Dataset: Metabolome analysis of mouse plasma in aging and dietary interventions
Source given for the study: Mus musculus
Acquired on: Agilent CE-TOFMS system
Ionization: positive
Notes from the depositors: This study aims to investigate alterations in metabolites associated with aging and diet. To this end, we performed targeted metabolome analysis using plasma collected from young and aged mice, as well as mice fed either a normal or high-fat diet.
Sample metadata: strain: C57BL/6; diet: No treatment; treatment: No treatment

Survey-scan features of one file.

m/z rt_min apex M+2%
413.323 2.87 3.6e3 -
87.080 2.90 2.7e3 -
68.998 2.93 5.9e3 -
66.907 2.94 3.4e3 -
487.366 2.94 2.7e3 -
67.266 2.95 2.8e3 -
116.996 2.96 4.6e3 -
66.230 2.97 8.2e3 -
101.013 2.97 2.3e3 -
65.818 2.99 1.1e4 -
311.254 3.02 4.8e3 -
66.258 3.05 7.5e3 -
162.990 3.07 3.3e3 -
165.013 3.10 2.5e3 -
64.951 3.12 2.3e3 -
55.037 3.13 9.8e3 -
487.365 3.13 2.9e3 -
203.083 3.15 2.2e3 -
66.399 3.19 5.8e3 -
413.323 3.19 3.6e3 -
64.979 3.20 2.5e3 -
165.021 3.22 2.6e3 -
67.436 3.22 2.3e3 -
66.181 3.23 1.3e4 -
162.995 3.23 3.2e3 -
116.986 3.24 4.0e3 -
182.032 3.24 3.2e3 -
164.991 3.24 2.9e3 -
311.260 3.25 4.4e3 -
117.010 3.25 2.7e3 -
297.238 3.25 2.6e3 -
55.037 3.26 1.0e4 -
93.090 3.26 5.3e3 -
183.215 3.26 2.6e3 -
83.149 3.28 2.5e3 -
67.455 3.28 2.3e3 -
67.138 3.29 4.2e3 -
68.022 3.29 4.2e3 -
66.898 3.29 3.4e3 -
67.002 3.29 3.0e3 -
